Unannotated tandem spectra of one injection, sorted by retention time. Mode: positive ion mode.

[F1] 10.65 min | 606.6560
171.173[2]
189.201[2]
235.169[2]
240.206[2]
267.263[7]
268.272[3]
270.319[3]
282.323[3]
284.293[2]
284.327[5]
285.337[2]
286.302[2]
296.305[3]
296.334[5]
299.298[2]
300.340[2]
323.319[4]
324.339[3]
326.384[2]
328.348[5]
329.378[2]
340.395[2]
352.394[9]
353.399[2]
354.366[2]
356.390[5]
357.387[2]
370.369[3]
411.351[2]
572.602[2]
590.627[3]
590.665[4]
604.412[2]
604.621[2]
604.655[3]
606.654[100]

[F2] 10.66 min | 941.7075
181.049[12]
317.209[20]
335.220[25]
461.346[20]
533.389[10]
541.383[13]
600.401[10]
611.463[10]
629.487[24]
642.492[16]
667.460[11]
669.451[11]
672.491[15]
683.476[14]
684.490[15]
701.498[38]
702.483[10]
713.508[16]
714.506[11]
724.528[14]
735.518[11]
739.524[10]
740.584[11]
741.546[14]
753.526[21]
765.528[87]
766.539[31]
767.553[11]
835.605[58]
836.606[33]
853.622[100]
854.626[55]
855.626[31]
923.700[16]
924.701[14]
941.712[19]

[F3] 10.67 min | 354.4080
128.145[4]
244.263[3]
354.407[100]

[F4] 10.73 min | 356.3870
119.130[7]
200.199[7]
226.247[5]
227.272[4]
228.268[5]
244.267[17]
254.285[6]
265.315[4]
266.294[4]
340.361[4]
354.409[100]

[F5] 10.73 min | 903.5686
323.988[2]
449.310[2]
453.313[2]
459.215[4]
462.256[3]
473.224[11]
487.251[3]
488.251[3]
493.365[3]
515.242[8]
516.169[3]
516.248[9]
517.251[3]
519.258[4]
520.229[4]
548.281[4]
575.263[39]
576.272[21]
577.267[4]
594.260[2]
606.303[2]
611.287[2]
660.303[6]
661.233[5]
661.303[100]
662.298[31]
663.258[2]
663.308[6]
870.563[4]
871.563[3]
872.553[3]
885.564[3]
886.548[5]
887.494[2]
901.727[3]
903.559[30]

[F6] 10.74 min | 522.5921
111.118[3]
151.978[3]
160.169[2]
239.241[2]
256.266[8]
256.297[3]
259.082[2]
267.263[4]
268.306[6]
270.280[7]
270.318[5]
282.317[3]
284.332[4]
296.329[12]
323.330[2]
354.369[3]
356.386[3]
419.231[2]
481.298[4]
520.580[8]
522.594[100]

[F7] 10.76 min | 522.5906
95.090[3]
215.256[2]
239.031[2]
245.248[2]
254.140[2]
267.275[2]
268.300[10]
269.298[3]
270.316[5]
284.332[4]
296.325[3]
297.257[2]
297.348[2]
298.304[3]
300.334[2]
312.352[2]
326.361[2]
328.354[5]
357.385[2]
370.378[2]
371.358[2]
371.397[2]
406.406[2]
420.014[2]
506.558[2]
507.553[2]
520.550[3]
520.580[5]
522.595[100]

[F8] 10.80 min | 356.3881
203.219[3]
254.281[6]
272.286[5]
282.318[3]
291.793[4]
301.331[6]
310.348[17]
311.340[4]
314.937[4]
338.375[3]
354.410[100]

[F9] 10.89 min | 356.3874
268.297[3]
269.303[2]
282.315[7]
300.325[100]
301.329[16]
310.343[12]
311.352[3]
354.407[38]
356.384[3]

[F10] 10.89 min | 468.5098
107.090[7]
158.189[5]
170.199[5]
184.207[6]
235.244[5]
254.297[6]
267.267[22]
272.294[96]
273.298[32]
278.279[7]
279.281[5]
282.313[18]
296.296[100]
297.297[17]
300.327[30]
301.325[5]
305.129[6]
314.306[63]
315.309[11]
326.330[7]
338.375[35]
339.379[9]
340.401[14]
341.391[7]
356.389[49]
357.393[5]
380.382[8]
466.530[17]
468.506[9]

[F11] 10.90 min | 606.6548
123.114[1]
169.157[2]
183.033[1]
194.125[1]
263.137[1]
267.268[8]
268.268[1]
282.320[3]
284.331[3]
296.330[9]
300.296[2]
300.323[1]
312.347[1]
323.330[7]
324.319[1]
326.381[3]
328.352[3]
329.362[4]
338.381[3]
340.404[3]
350.371[2]
352.383[2]
354.377[1]
356.396[1]
370.378[2]
433.296[3]
491.336[1]
590.558[1]
590.654[3]
591.667[1]
603.412[2]
604.413[1]
604.636[2]
604.666[4]
606.655[100]

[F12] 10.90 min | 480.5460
103.083[4]
111.118[5]
167.042[4]
256.299[3]
270.309[3]
299.147[4]
300.319[5]
310.356[6]
333.234[3]
338.379[5]
339.407[4]
356.388[46]
357.388[6]
423.311[4]
432.261[4]
480.548[100]

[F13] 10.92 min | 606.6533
109.104[2]
123.120[2]
135.078[2]
150.099[2]
171.032[3]
183.066[2]
187.045[1]
226.246[2]
265.116[2]
265.252[3]
266.727[1]
267.266[6]
268.269[2]
282.310[4]
284.334[5]
296.297[2]
296.333[8]
300.323[3]
323.333[5]
324.327[2]
328.354[6]
329.197[2]
329.352[2]
340.392[3]
351.385[2]
352.355[2]
352.394[6]
353.421[2]
354.368[5]
356.389[3]
370.366[2]
590.631[2]
590.669[4]
604.528[3]
604.670[5]
606.654[100]

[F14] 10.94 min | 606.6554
97.068[2]
109.103[3]
181.049[1]
195.074[2]
202.220[1]
237.098[1]
243.281[2]
247.136[1]
267.266[4]
268.272[2]
282.320[2]
284.329[3]
295.300[1]
296.324[5]
297.339[2]
298.305[1]
308.318[1]
312.369[1]
323.329[7]
324.338[2]
328.356[9]
336.361[2]
338.376[1]
352.395[9]
354.370[2]
356.381[3]
370.404[2]
379.242[1]
420.438[1]
505.345[1]
583.422[2]
590.638[2]
590.678[2]
591.656[3]
604.671[7]
606.656[100]

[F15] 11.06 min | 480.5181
114.134[9]
143.001[8]
156.176[5]
160.093[6]
226.247[7]
256.307[6]
257.300[5]
284.329[6]
286.303[7]
291.145[6]
338.375[10]
352.362[16]
353.342[5]
354.413[6]
356.320[5]
356.388[100]
357.385[22]
358.400[5]
408.470[5]
459.953[5]
478.538[7]

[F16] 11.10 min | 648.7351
156.019[2]
191.104[3]
210.155[2]
328.359[2]
340.404[3]
590.441[3]
629.528[3]
645.675[2]
646.713[8]
648.734[100]

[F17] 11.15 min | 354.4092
101.094[4]
109.109[6]
135.119[5]
191.078[4]
300.327[14]
354.407[100]

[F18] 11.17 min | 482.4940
100.110[5]
101.114[4]
131.001[6]
155.163[4]
156.177[5]
159.157[6]
160.992[4]
179.107[5]
184.201[4]
185.206[5]
221.075[4]
229.268[4]
240.265[6]
282.320[8]
283.313[5]
286.278[14]
296.333[4]
300.298[9]
300.324[9]
301.326[8]
314.302[5]
336.364[15]
338.379[8]
342.349[4]
352.354[7]
353.364[10]
354.363[14]
356.394[23]
357.383[4]
370.371[4]
385.213[5]
480.551[100]
482.496[6]

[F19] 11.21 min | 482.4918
147.045[5]
151.002[7]
158.159[5]
178.977[6]
180.002[5]
184.050[7]
189.171[5]
228.271[6]
253.101[5]
260.157[6]
267.255[5]
272.254[5]
282.314[12]
284.285[7]
299.186[5]
300.329[12]
336.357[12]
338.370[12]
339.372[6]
352.365[11]
353.359[6]
354.371[27]
356.386[29]
357.390[15]
363.208[5]
389.224[5]
396.416[5]
480.550[100]
482.496[6]

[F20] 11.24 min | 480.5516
95.093[8]
114.127[6]
200.200[7]
228.279[7]
269.265[6]
282.319[5]
287.274[7]
296.326[5]
300.324[5]
323.329[6]
336.358[8]
352.353[13]
356.342[5]
356.383[28]
357.390[9]
370.395[9]
480.547[100]

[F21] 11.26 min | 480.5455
100.116[7]
154.987[5]
163.036[5]
193.016[5]
267.275[9]
282.321[6]
293.217[7]
300.324[8]
306.149[6]
315.163[5]
317.320[7]
352.368[8]
356.390[26]
357.393[12]
358.391[7]
398.436[6]
436.295[6]
478.536[8]
480.549[100]

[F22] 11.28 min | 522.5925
118.124[2]
133.974[3]
268.298[2]
270.313[6]
282.325[2]
284.328[4]
296.330[4]
298.339[2]
300.324[3]
323.338[2]
325.027[2]
326.343[2]
356.384[3]
506.550[6]
519.481[2]
520.366[2]
520.540[2]
520.589[4]
522.589[100]

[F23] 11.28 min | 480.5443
95.082[5]
154.123[10]
170.158[6]
197.082[5]
202.214[8]
266.107[5]
282.307[6]
310.280[5]
334.207[6]
336.351[5]
338.321[6]
338.375[6]
352.335[10]
354.381[6]
356.386[27]
357.387[25]
370.401[7]
480.548[100]

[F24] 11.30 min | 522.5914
114.091[2]
133.983[2]
237.110[2]
240.236[2]
243.290[3]
249.262[2]
254.292[5]
256.304[2]
267.269[2]
268.300[12]
270.315[9]
285.340[2]
296.336[6]
298.316[3]
328.362[5]
340.388[2]
356.371[3]
370.374[3]
477.256[2]
506.572[3]
520.582[7]
522.592[100]

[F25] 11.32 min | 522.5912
110.108[3]
256.300[2]
268.294[13]
270.311[9]
279.113[2]
284.331[5]
296.333[5]
300.325[5]
328.362[3]
340.385[5]
356.389[7]
443.851[2]
506.565[4]
512.766[2]
520.565[6]
522.592[100]

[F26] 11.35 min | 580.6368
142.948[9]
147.113[5]
172.173[5]
184.205[6]
223.225[6]
239.239[6]
267.267[6]
269.312[12]
270.320[5]
271.327[7]
282.275[5]
282.317[14]
295.147[6]
296.301[6]
296.328[15]
298.294[7]
298.359[6]
300.326[32]
301.323[9]
323.331[6]
324.362[15]
325.373[5]
338.377[15]
353.402[5]
355.366[8]
356.391[6]
384.432[6]
394.407[6]
431.064[5]
535.262[5]
562.629[13]
562.672[6]
563.630[8]
578.550[10]
578.655[100]
580.635[66]

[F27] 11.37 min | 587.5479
175.147[4]
203.180[5]
282.314[5]
284.334[11]
289.101[5]
309.135[4]
338.375[5]
516.470[4]
584.617[4]
587.547[100]

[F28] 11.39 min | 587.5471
124.086[2]
135.974[2]
231.138[2]
259.227[1]
280.303[2]
340.390[3]
371.352[1]
459.260[1]
584.585[1]
584.615[3]
585.055[1]
585.505[2]
587.547[100]

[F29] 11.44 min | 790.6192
120.984[8]
146.004[4]
176.030[3]
184.072[6]
193.126[3]
207.105[4]
252.107[3]
262.153[4]
285.336[5]
302.221[4]
322.274[4]
340.291[7]
420.269[29]
421.285[5]
422.267[5]
441.198[4]
475.301[5]
722.539[3]
722.630[100]
723.554[3]
723.628[56]
724.634[18]
724.683[8]
725.648[6]
788.611[7]

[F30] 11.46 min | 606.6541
95.085[2]
109.109[5]
123.118[2]
267.268[6]
268.269[3]
281.299[3]
282.291[3]
284.333[3]
285.335[4]
294.748[3]
296.330[11]
300.326[3]
310.336[3]
322.337[2]
323.331[10]
324.355[3]
326.372[2]
328.352[8]
329.359[3]
338.378[2]
340.393[3]
352.390[6]
353.385[2]
354.371[3]
354.394[3]
356.400[2]
357.400[2]
368.435[2]
408.243[2]
454.499[2]
588.637[2]
590.669[2]
604.252[2]
604.471[2]
604.669[6]
606.652[100]

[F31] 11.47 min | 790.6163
99.075[3]
146.017[3]
326.237[3]
362.280[3]
402.272[3]
420.269[29]
421.274[4]
445.260[4]
477.358[3]
603.406[3]
641.432[3]
722.535[4]
722.629[100]
723.628[50]
724.643[15]
725.624[4]

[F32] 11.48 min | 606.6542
111.122[1]
211.209[1]
249.144[1]
267.269[13]
268.270[3]
282.312[2]
284.333[4]
285.329[3]
294.313[3]
296.325[5]
297.330[3]
298.300[2]
300.320[2]
310.304[2]
323.330[7]
324.328[3]
324.356[2]
325.329[1]
328.352[11]
341.394[2]
352.353[2]
352.385[5]
353.388[1]
356.391[2]
381.217[2]
433.344[2]
553.520[1]
590.652[4]
591.649[1]
603.444[2]
604.635[4]
606.653[100]

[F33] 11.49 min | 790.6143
219.180[3]
320.169[3]
420.269[27]
421.270[9]
437.179[3]
475.368[3]
633.713[3]
722.626[100]
723.554[7]
723.630[46]
724.590[4]
724.635[14]
725.602[3]

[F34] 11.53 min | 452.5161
144.179[3]
268.307[3]
282.312[3]
283.323[3]
284.331[12]
300.321[13]
312.374[3]
328.354[5]
329.093[3]
357.392[4]
363.225[3]
393.184[3]
407.201[3]
452.517[100]

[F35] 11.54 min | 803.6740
117.986[3]
175.988[5]
193.048[3]
207.098[4]
249.119[4]
277.129[4]
278.044[5]
305.129[4]
321.209[4]
327.283[5]
399.297[3]
434.212[3]
462.199[3]
800.622[4]
801.623[4]
803.671[100]

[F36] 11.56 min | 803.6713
185.091[4]
207.066[4]
207.096[5]
220.016[5]
235.132[4]
239.131[5]
274.107[5]
366.188[5]
400.314[4]
800.593[6]
801.584[4]
801.652[4]
803.675[100]

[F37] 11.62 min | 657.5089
95.035[8]
95.053[14]
95.089[5]
109.106[5]
168.181[7]
211.215[4]
326.368[4]
379.283[94]
380.285[35]
381.286[6]
383.205[6]
407.313[100]
408.315[42]
409.322[4]
429.288[4]
486.314[5]
523.476[6]
524.459[4]
655.583[5]
657.512[55]

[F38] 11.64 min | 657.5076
95.029[3]
95.052[17]
123.123[3]
151.148[4]
154.094[3]
211.182[2]
211.208[2]
212.206[2]
379.227[4]
379.284[100]
380.280[15]
381.284[4]
407.314[83]
408.325[13]
409.333[3]
498.321[2]
523.469[9]
524.481[3]
545.443[7]
546.452[3]
554.958[3]
657.502[51]

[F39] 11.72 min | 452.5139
101.100[3]
156.028[3]
193.079[2]
198.221[3]
199.221[4]
200.241[5]
201.237[2]
258.283[5]
284.328[9]
285.329[4]
294.306[3]
300.332[9]
301.343[3]
312.979[4]
328.358[13]
329.346[3]
329.369[5]
335.189[3]
338.379[3]
354.366[4]
366.411[3]
411.078[3]
450.092[3]
450.500[9]
452.517[100]

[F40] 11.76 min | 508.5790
256.299[2]
282.316[1]
284.331[2]
285.329[1]
338.379[1]
356.387[14]
357.390[2]
506.570[1]
508.579[100]

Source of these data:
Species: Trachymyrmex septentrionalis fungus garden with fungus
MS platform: maXis
Study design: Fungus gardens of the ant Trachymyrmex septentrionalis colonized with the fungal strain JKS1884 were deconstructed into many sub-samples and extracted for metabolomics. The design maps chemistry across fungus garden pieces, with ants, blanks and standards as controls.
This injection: extract: dichloromethane-methanol 2:1; material: fungus garden; method: C18 reverse phase, ESI positive, maXis Q-TOF; strain: JKS1884
Title: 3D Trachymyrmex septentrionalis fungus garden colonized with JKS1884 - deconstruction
